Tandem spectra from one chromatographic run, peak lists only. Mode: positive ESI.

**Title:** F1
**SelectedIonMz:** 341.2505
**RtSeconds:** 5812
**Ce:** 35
121.0101 (0.046)
135.0808 (0.076)
142.9897 (0.061)
149.1758 (0.042)
159.0680 (0.030)
169.0519 (0.036)
173.0522 (0.051)
182.8906 (0.025)
186.9545 (0.039)
217.1458 (0.028)
247.2532 (0.072)
267.0831 (0.025)
285.1628 (0.068)
295.2626 (0.031)
296.9263 (0.028)
300.0104 (0.029)
305.1479 (0.041)
312.1810 (0.031)
313.2499 (0.026)
322.3741 (0.076)
323.2711 (1.000)
325.0745 (0.027)
//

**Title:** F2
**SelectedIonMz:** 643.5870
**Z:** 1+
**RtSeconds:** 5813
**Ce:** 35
268.1628 (0.102)
309.3123 (0.103)
311.3226 (0.131)
312.3839 (0.119)
367.2399 (0.160)
391.4115 (0.201)
392.3278 (0.124)
408.9557 (0.099)
431.8824 (0.094)
490.9861 (0.102)
498.4526 (0.098)
511.5107 (0.112)
529.2031 (0.104)
567.4758 (0.140)
583.4151 (0.165)
590.1187 (0.107)
596.6809 (0.128)
598.4057 (0.105)
602.1328 (0.170)
624.5450 (0.545)
625.6282 (1.000)
626.5189 (0.266)
//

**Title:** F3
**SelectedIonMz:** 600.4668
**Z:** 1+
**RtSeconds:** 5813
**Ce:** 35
177.0258 (0.026)
221.1335 (0.038)
265.1848 (0.020)
309.1956 (0.038)
327.3735 (0.052)
371.1364 (0.021)
397.2700 (0.037)
415.2778 (1.000)
515.3348 (0.031)
565.4048 (0.022)
581.6531 (0.067)
582.5120 (0.103)
583.3634 (0.137)
//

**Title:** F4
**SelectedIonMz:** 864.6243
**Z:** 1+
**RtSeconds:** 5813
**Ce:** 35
264.9921 (0.030)
266.0568 (0.031)
300.9088 (0.036)
309.1498 (0.027)
353.2562 (0.046)
397.0123 (0.048)
441.4761 (0.034)
485.1067 (0.041)
502.7282 (0.025)
521.0836 (0.044)
529.0331 (0.033)
547.0185 (0.026)
573.3599 (0.025)
677.6337 (0.028)
679.2650 (0.157)
715.7906 (0.059)
742.2568 (0.047)
803.2969 (0.039)
819.6976 (0.022)
847.3643 (1.000)
848.5591 (0.410)
//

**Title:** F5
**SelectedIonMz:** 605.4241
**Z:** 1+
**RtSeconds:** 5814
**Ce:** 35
277.2316 (0.050)
349.1851 (0.056)
407.1616 (0.041)
419.2996 (0.064)
437.3475 (1.000)
438.4138 (0.243)
475.1006 (0.055)
489.5627 (0.048)
521.3186 (0.039)
531.1216 (0.038)
541.3532 (0.047)
545.5667 (0.078)
556.0341 (0.041)
559.2394 (0.111)
560.1732 (0.047)
561.4839 (0.043)
564.0399 (0.061)
568.8724 (0.040)
573.3005 (0.201)
586.5699 (0.291)
587.6353 (0.381)
588.6578 (0.055)
//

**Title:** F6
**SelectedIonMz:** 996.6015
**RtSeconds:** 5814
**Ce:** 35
329.2818 (0.132)
419.4581 (0.082)
477.1043 (0.108)
491.1643 (0.057)
501.5287 (0.065)
521.3488 (0.063)
567.0535 (0.116)
624.4952 (0.048)
630.7325 (0.085)
669.4726 (0.087)
699.5580 (0.066)
743.6718 (0.086)
787.4816 (0.058)
831.7333 (0.122)
847.4100 (0.055)
866.1047 (0.064)
875.3872 (0.200)
949.6909 (0.059)
973.1787 (0.052)
977.9005 (0.253)
979.2747 (1.000)
979.9043 (0.072)
//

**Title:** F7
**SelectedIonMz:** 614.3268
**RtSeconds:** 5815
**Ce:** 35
177.0704 (0.160)
307.3768 (0.125)
315.2589 (0.092)
325.1936 (0.117)
327.3694 (0.137)
345.3043 (0.090)
371.2742 (0.119)
396.9105 (0.096)
415.2498 (0.822)
455.3398 (0.112)
553.7117 (0.096)
556.7766 (0.093)
567.8366 (0.182)
568.7275 (0.220)
569.7375 (0.165)
573.4158 (0.100)
577.6142 (0.091)
578.8011 (0.118)
582.9680 (0.107)
595.5515 (0.646)
596.3663 (1.000)
597.4537 (0.432)
//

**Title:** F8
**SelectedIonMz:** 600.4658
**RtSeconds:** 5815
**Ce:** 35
177.1220 (0.031)
309.2053 (0.028)
327.2339 (0.056)
347.2863 (0.031)
371.3204 (0.024)
414.7079 (0.068)
415.3527 (1.000)
551.4000 (0.026)
564.9453 (0.027)
582.1664 (0.193)
583.2184 (0.160)
//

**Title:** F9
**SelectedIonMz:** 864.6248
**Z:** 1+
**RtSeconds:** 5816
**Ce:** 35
256.9696 (0.026)
300.9813 (0.085)
309.0238 (0.038)
344.9417 (0.027)
397.3768 (0.049)
398.2045 (0.027)
441.2483 (0.051)
521.2225 (0.029)
522.2137 (0.022)
653.5994 (0.022)
671.5381 (0.027)
679.3560 (0.174)
680.4941 (0.041)
721.6312 (0.025)
769.7258 (0.027)
777.0436 (0.036)
786.2876 (0.023)
803.3912 (0.065)
819.5083 (0.031)
820.4756 (0.034)
847.3779 (1.000)
848.4594 (0.385)
//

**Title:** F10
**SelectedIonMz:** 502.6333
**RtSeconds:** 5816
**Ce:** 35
267.2652 (0.107)
281.0229 (0.127)
297.2253 (0.108)
305.3307 (0.098)
355.3462 (0.091)
389.3232 (0.083)
429.1035 (0.229)
442.0983 (0.219)
444.5128 (0.146)
445.9048 (0.174)
446.6804 (0.118)
448.8786 (0.092)
453.2147 (0.081)
456.4337 (0.167)
457.5270 (0.096)
461.9394 (0.157)
466.7661 (0.144)
471.2849 (0.166)
474.4664 (0.148)
484.3947 (0.744)
485.3214 (1.000)
493.2371 (0.084)
//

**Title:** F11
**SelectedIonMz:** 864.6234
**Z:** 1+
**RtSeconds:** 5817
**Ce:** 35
257.0654 (0.027)
265.0494 (0.048)
301.0770 (0.045)
309.0613 (0.021)
397.3562 (0.040)
441.3937 (0.044)
485.2565 (0.025)
521.4645 (0.028)
529.1772 (0.028)
573.5403 (0.040)
591.0667 (0.040)
592.6827 (0.027)
593.5648 (0.024)
613.8820 (0.027)
679.4899 (0.071)
759.5642 (0.020)
803.6488 (0.032)
805.6542 (0.022)
819.0402 (0.030)
822.7203 (0.024)
847.3658 (1.000)
848.3406 (0.410)
//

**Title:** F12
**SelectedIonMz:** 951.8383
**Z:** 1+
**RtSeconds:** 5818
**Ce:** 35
330.3442 (0.041)
431.2457 (0.063)
432.3382 (0.096)
433.3751 (0.032)
493.4614 (0.040)
642.6047 (0.029)
655.8876 (0.044)
671.3817 (0.034)
684.1566 (0.056)
697.6733 (0.035)
698.6727 (0.240)
699.7449 (0.069)
701.7656 (0.115)
832.3542 (0.053)
872.7635 (0.039)
892.3848 (0.043)
896.4944 (0.045)
907.5644 (0.031)
935.5513 (0.090)
936.7646 (1.000)
937.7563 (0.330)
938.5330 (0.060)
//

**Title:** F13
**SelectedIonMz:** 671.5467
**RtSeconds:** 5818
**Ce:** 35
311.2807 (0.063)
341.2629 (0.055)
385.1266 (0.043)
408.4100 (0.041)
417.5021 (0.046)
419.2549 (0.151)
488.2802 (0.039)
505.3737 (0.038)
566.6545 (0.057)
567.4911 (0.058)
572.5559 (0.078)
611.4921 (0.047)
613.4877 (0.092)
624.9660 (0.195)
625.8814 (0.169)
627.6351 (0.082)
635.5769 (0.087)
636.2917 (0.089)
641.0156 (0.047)
652.9505 (0.277)
653.5701 (1.000)
654.6708 (0.102)
//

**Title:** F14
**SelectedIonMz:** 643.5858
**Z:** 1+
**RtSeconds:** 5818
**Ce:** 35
264.9482 (0.032)
283.2833 (0.027)
309.1820 (0.034)
312.3007 (0.038)
371.3059 (0.054)
374.2247 (0.026)
389.4244 (0.029)
409.4357 (0.032)
433.1888 (0.046)
441.2524 (0.032)
447.4288 (0.036)
451.9752 (0.024)
459.3539 (1.000)
481.6833 (0.025)
539.2509 (0.043)
581.2206 (0.023)
598.0824 (0.036)
600.1208 (0.029)
602.9799 (0.036)
625.7816 (0.037)
626.4832 (0.306)
627.3443 (0.214)
//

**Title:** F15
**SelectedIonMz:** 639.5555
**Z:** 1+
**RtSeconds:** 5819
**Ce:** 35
205.0985 (0.074)
219.0610 (0.066)
233.0696 (0.048)
283.3226 (0.066)
369.1893 (0.130)
371.4034 (0.149)
373.3133 (0.052)
387.1645 (0.399)
388.2485 (0.161)
389.2484 (1.000)
390.2919 (0.294)
391.3260 (0.049)
404.7523 (0.065)
406.2879 (0.184)
407.0253 (0.706)
408.0289 (0.083)
595.0166 (0.050)
595.6515 (0.050)
611.5366 (0.212)
612.5823 (0.061)
621.5496 (0.612)
622.5870 (0.479)
//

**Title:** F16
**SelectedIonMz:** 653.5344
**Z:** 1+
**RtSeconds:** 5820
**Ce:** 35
247.2702 (0.023)
265.2081 (0.071)
296.2652 (0.028)
323.3029 (0.056)
325.0825 (0.030)
383.3795 (0.028)
384.1361 (0.023)
387.1953 (0.039)
389.2342 (0.031)
401.3691 (0.101)
403.3326 (0.163)
405.0308 (0.044)
443.3807 (0.040)
565.3887 (0.027)
592.2077 (0.023)
599.6778 (0.101)
607.5557 (0.027)
617.3652 (0.032)
621.3704 (0.026)
635.1054 (0.481)
635.7143 (1.000)
636.8112 (0.041)
//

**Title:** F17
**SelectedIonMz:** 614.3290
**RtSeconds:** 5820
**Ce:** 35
177.0266 (0.147)
221.2132 (0.139)
309.1010 (0.198)
371.3700 (0.144)
374.9042 (0.165)
414.8278 (0.206)
415.4484 (0.972)
425.1976 (0.178)
453.3905 (0.116)
457.9252 (0.123)
473.4764 (0.119)
511.7603 (0.215)
539.0661 (0.162)
553.5588 (0.151)
567.6580 (0.465)
568.3304 (0.157)
573.1091 (0.138)
579.0438 (0.164)
583.5623 (0.152)
595.6093 (0.703)
596.4540 (0.555)
597.4319 (1.000)
//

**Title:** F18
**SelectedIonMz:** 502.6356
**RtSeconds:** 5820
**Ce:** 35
206.7779 (0.084)
237.2065 (0.070)
265.2911 (0.131)
275.9356 (0.068)
281.1583 (0.081)
320.2933 (0.074)
322.1866 (0.083)
341.2044 (0.096)
345.0773 (0.081)
352.3315 (0.086)
370.1955 (0.078)
453.2336 (0.074)
456.4062 (0.071)
457.2308 (0.131)
461.0544 (0.193)
467.2819 (0.183)
471.4550 (0.105)
479.0316 (0.072)
484.4096 (1.000)
485.2799 (0.917)
485.9491 (0.075)
487.0309 (0.074)
//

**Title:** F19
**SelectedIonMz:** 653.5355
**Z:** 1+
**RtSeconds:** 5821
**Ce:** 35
265.2458 (0.031)
323.3382 (0.030)
383.3214 (0.030)
387.2473 (0.058)
389.3315 (0.041)
401.3929 (0.021)
403.2942 (0.127)
425.4064 (0.020)
443.4642 (0.048)
597.7288 (0.024)
599.8465 (0.056)
607.1881 (0.034)
608.0629 (0.021)
634.8991 (0.126)
635.5985 (1.000)
636.4914 (0.026)
//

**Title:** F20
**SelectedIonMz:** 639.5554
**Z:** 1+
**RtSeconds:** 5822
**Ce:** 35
191.0398 (0.047)
205.0825 (0.087)
218.9952 (0.073)
283.1314 (0.099)
369.2896 (0.200)
371.3117 (0.185)
372.3766 (0.066)
373.3632 (0.043)
387.1843 (0.367)
388.1594 (0.114)
389.3181 (1.000)
390.3740 (0.195)
406.1285 (0.075)
406.8948 (0.522)
408.0088 (0.079)
430.0947 (0.064)
604.6059 (0.043)
611.5464 (0.146)
612.5790 (0.132)
621.5543 (0.633)
622.5918 (0.367)
623.6096 (0.090)
//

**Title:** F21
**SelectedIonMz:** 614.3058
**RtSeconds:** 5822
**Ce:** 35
221.1605 (0.080)
328.2302 (0.066)
377.2595 (0.122)
382.2688 (0.099)
415.3602 (0.746)
425.4020 (0.115)
441.4235 (0.102)
479.2513 (0.151)
531.3496 (0.094)
539.4940 (0.067)
540.3843 (0.071)
547.4703 (0.080)
550.1119 (0.154)
552.6061 (0.079)
553.5545 (0.129)
567.5568 (0.296)
568.5755 (0.073)
569.4835 (0.093)
573.0018 (0.075)
595.4897 (0.634)
596.5260 (0.531)
597.4630 (1.000)
//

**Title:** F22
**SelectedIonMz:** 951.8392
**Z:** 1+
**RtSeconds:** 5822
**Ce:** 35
329.1779 (0.045)
330.3725 (0.032)
431.2676 (0.117)
448.3268 (0.035)
449.5509 (0.054)
451.0195 (0.039)
545.9155 (0.036)
655.4976 (0.027)
683.4175 (0.031)
684.3476 (0.094)
697.6192 (0.142)
698.6591 (0.249)
699.6215 (0.080)
702.5327 (0.031)
703.6391 (0.037)
832.0985 (0.030)
832.7145 (0.036)
893.5219 (0.040)
897.5886 (0.030)
936.0508 (0.210)
936.8191 (1.000)
937.8736 (0.491)
//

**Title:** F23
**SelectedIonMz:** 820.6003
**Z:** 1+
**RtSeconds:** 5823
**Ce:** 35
309.0279 (0.094)
441.2017 (0.067)
476.8845 (0.044)
483.4957 (0.049)
495.0613 (0.060)
567.7113 (0.053)
573.3915 (0.046)
601.6620 (0.046)
635.4489 (0.504)
661.8052 (0.053)
720.9675 (0.042)
729.6443 (0.060)
760.9450 (0.074)
761.8469 (0.044)
762.5977 (0.041)
772.7438 (0.043)
774.5096 (0.059)
775.8686 (0.175)
789.3254 (0.068)
802.0119 (0.165)
802.7466 (0.254)
803.4163 (1.000)
//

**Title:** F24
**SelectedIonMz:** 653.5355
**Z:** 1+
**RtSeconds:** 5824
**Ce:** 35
265.2863 (0.056)
323.3655 (0.064)
383.4403 (0.028)
387.1263 (0.047)
401.3414 (0.043)
403.3574 (0.106)
404.8127 (0.025)
406.7980 (0.027)
443.4402 (0.044)
471.5137 (0.026)
599.5374 (0.049)
625.5606 (0.027)
635.5059 (1.000)
636.4006 (0.027)
//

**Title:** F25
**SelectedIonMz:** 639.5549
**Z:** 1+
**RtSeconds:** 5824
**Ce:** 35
205.0262 (0.069)
248.9187 (0.052)
369.2627 (0.151)
370.6876 (0.043)
371.3562 (0.161)
372.4051 (0.090)
387.2587 (0.284)
388.3806 (0.103)
389.3583 (1.000)
390.3508 (0.261)
404.7878 (0.056)
405.8853 (0.047)
406.8830 (0.524)
407.9573 (0.107)
430.0718 (0.103)
594.6053 (0.049)
595.5059 (0.046)
604.6179 (0.062)
611.5677 (0.220)
612.7075 (0.123)
621.5410 (0.471)
622.5032 (0.391)
//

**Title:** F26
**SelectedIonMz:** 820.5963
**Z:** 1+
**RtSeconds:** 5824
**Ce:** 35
265.1385 (0.062)
301.1156 (0.049)
353.2235 (0.087)
397.3243 (0.039)
468.2390 (0.065)
485.3727 (0.050)
505.9133 (0.058)
566.3102 (0.042)
583.2911 (0.042)
635.2257 (0.202)
702.7374 (0.038)
707.5743 (0.038)
714.4976 (0.057)
725.6191 (0.052)
740.6170 (0.043)
759.8997 (0.081)
765.1588 (0.051)
767.3816 (0.039)
771.7306 (0.071)
801.7026 (0.169)
802.8665 (0.294)
803.5214 (1.000)
//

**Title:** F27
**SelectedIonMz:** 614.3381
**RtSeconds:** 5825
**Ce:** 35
315.2795 (0.080)
339.3605 (0.111)
342.2052 (0.122)
363.1348 (0.077)
371.2285 (0.110)
414.7120 (0.119)
415.3788 (0.651)
444.5125 (0.092)
483.5385 (0.093)
497.3874 (0.086)
528.3359 (0.106)
539.3856 (0.094)
553.5051 (0.142)
555.4382 (0.118)
564.5546 (0.094)
565.4146 (0.110)
567.5301 (0.318)
568.5198 (0.218)
569.3907 (0.154)
595.5847 (0.673)
596.7274 (1.000)
597.5884 (0.829)
//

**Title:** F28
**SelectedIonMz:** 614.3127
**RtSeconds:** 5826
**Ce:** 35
221.1729 (0.093)
226.1579 (0.085)
265.0579 (0.083)
309.0133 (0.120)
311.2429 (0.075)
315.2721 (0.154)
327.1676 (0.118)
383.2024 (0.082)
415.3491 (0.875)
427.2097 (0.134)
465.7408 (0.075)
469.2159 (0.091)
525.4815 (0.129)
557.3632 (0.161)
558.4139 (0.105)
567.4803 (0.110)
568.6345 (0.182)
578.3898 (0.094)
583.4017 (0.117)
595.4203 (0.517)
596.4114 (0.771)
597.4191 (1.000)
//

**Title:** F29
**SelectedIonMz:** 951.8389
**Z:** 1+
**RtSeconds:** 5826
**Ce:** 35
431.1110 (0.091)
447.1932 (0.020)
451.2694 (0.029)
697.6278 (0.267)
843.5150 (0.023)
869.8450 (0.033)
932.7720 (0.079)
933.8400 (0.036)
935.8181 (1.000)
//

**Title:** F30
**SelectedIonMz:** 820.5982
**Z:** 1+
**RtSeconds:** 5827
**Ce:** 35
265.0582 (0.054)
300.8551 (0.088)
353.2004 (0.064)
441.2201 (0.056)
459.2838 (0.039)
485.3419 (0.042)
521.3666 (0.045)
529.4077 (0.036)
539.4824 (0.035)
560.8283 (0.038)
565.7042 (0.039)
591.4756 (0.049)
620.5801 (0.037)
635.1954 (0.126)
690.5148 (0.038)
703.6989 (0.053)
715.6321 (0.036)
758.0755 (0.038)
783.6329 (0.039)
784.7816 (0.055)
802.4024 (0.274)
803.4075 (1.000)
//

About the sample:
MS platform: LTQ-FT (Thermo Fisher Scientific)
This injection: blank or medium control
Dataset: LC-MS analysis of parsley
